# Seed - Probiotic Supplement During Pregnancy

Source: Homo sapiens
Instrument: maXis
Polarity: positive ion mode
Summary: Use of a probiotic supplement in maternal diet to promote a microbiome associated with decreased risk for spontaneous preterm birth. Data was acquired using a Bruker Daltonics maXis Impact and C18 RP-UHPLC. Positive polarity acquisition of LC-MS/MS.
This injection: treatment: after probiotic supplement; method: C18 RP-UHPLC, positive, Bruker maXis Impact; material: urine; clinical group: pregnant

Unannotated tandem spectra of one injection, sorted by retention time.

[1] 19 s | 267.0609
191.085[107]
169.039[180]
165.057[80]
156.078[177]
147.050[85]
141.042[92]
139.051[116]
138.049[92]
137.047[1000]
136.064[302]
122.071[160]
114.056[80]
110.072[757]
83.061[102]

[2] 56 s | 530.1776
205.099[200]
189.076[137]
188.072[1000]
159.094[41]
146.061[171]
144.084[33]

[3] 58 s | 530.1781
206.102[37]
205.099[157]
189.076[143]
188.073[1000]
159.093[36]
146.062[147]
144.083[32]

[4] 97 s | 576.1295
416.085[166]
415.082[627]
398.076[183]
397.072[1000]
353.082[112]
345.114[135]
327.104[321]
309.094[181]
254.036[717]
236.025[836]
218.014[848]
210.046[254]
192.035[332]
174.025[389]

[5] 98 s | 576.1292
416.085[148]
415.083[658]
398.075[207]
397.072[991]
353.083[144]
345.113[135]
327.103[386]
309.093[218]
254.035[669]
236.025[1000]
218.014[910]
210.046[309]
192.035[477]
174.024[462]

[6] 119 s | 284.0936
277.088[195]
259.077[472]
242.079[132]
221.048[147]
218.051[135]
203.035[196]
188.040[122]
185.025[250]
151.048[127]
142.020[235]
124.008[397]
123.054[199]
97.993[256]
91.055[1000]

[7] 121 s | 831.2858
569.181[60]
568.180[333]
567.176[1000]
524.187[55]
523.188[174]
480.199[53]
479.198[169]
462.174[46]
435.122[81]
344.130[285]
309.084[132]
277.088[237]
260.079[57]
259.077[336]

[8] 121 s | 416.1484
278.090[90]
277.088[503]
260.079[168]
259.077[1000]
192.035[107]
188.040[112]
147.079[127]
142.019[100]
136.078[112]
130.051[809]
129.067[99]
124.008[135]
91.055[144]
84.045[180]

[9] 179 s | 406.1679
404.242[68]
213.150[82]
213.081[46]
196.142[111]
195.140[1000]
181.052[36]
177.129[168]
149.134[44]
141.020[55]
139.076[47]
135.118[150]
115.077[82]
107.087[38]
97.064[37]

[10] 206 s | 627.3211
627.321[1000]
571.322[5]
570.320[24]
569.317[94]
454.208[8]
279.181[14]
278.178[128]
133.086[5]
103.039[7]

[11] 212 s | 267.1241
207.100[112]
203.110[138]
189.093[143]
185.097[65]
166.059[87]
165.056[1000]
153.056[61]
151.040[54]
149.097[103]
147.046[154]
130.051[121]
121.065[55]
91.055[79]
84.045[176]

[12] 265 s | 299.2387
243.159[137]
175.147[99]
171.119[58]
161.131[96]
159.118[123]
147.118[149]
144.103[193]
143.086[64]
133.102[108]
131.087[62]
105.072[75]
91.056[67]
85.029[1000]
79.055[64]

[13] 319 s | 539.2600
539.262[1000]
361.239[53]
344.235[40]
118.973[47]
104.996[38]

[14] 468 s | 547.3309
510.296[41]
509.282[219]
488.298[38]
487.298[92]
432.240[104]
431.236[307]
376.180[196]
375.173[1000]
320.113[39]
319.113[195]
263.044[63]

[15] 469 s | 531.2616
531.261[1000]
515.231[34]
375.169[107]
263.048[56]

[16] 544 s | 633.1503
633.150[1000]
357.072[56]
301.072[26]
225.062[22]

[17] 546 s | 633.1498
633.151[1000]
361.032[9]
360.032[9]
358.073[11]
357.067[22]
356.071[10]
355.069[13]
301.065[10]
300.062[10]
299.064[11]
281.055[10]
267.002[10]
225.059[12]
223.067[22]

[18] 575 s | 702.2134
429.087[153]
372.103[131]
371.101[274]
359.028[204]
357.069[239]
356.076[292]
355.073[1000]
341.019[217]
300.064[124]
299.063[277]
285.009[193]
281.054[176]
267.001[155]
223.065[338]

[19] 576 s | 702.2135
429.090[296]
372.104[155]
371.099[207]
359.031[273]
357.072[213]
356.072[396]
355.068[1000]
341.022[213]
299.069[480]
285.010[191]
281.052[257]
267.002[229]
225.045[213]
223.066[672]

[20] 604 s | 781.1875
781.187[1000]
431.086[23]
373.097[23]
371.101[29]
360.028[18]
357.069[51]
356.072[48]
355.071[69]
341.016[16]
300.066[25]
299.061[30]
285.015[21]
281.053[29]
223.064[20]

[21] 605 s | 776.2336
445.122[106]
429.089[169]
372.103[197]
371.102[368]
360.030[133]
359.033[290]
357.070[253]
356.072[379]
355.072[1000]
341.018[238]
299.063[395]
285.014[189]
281.052[161]
223.065[301]

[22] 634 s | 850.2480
430.093[120]
429.092[268]
372.103[125]
371.104[326]
360.032[150]
359.029[213]
357.068[175]
356.070[305]
355.073[1000]
341.023[147]
299.063[309]
285.012[120]
281.053[152]
223.065[147]

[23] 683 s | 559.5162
559.517[1000]
90.978[23]

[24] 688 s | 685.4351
685.435[1000]
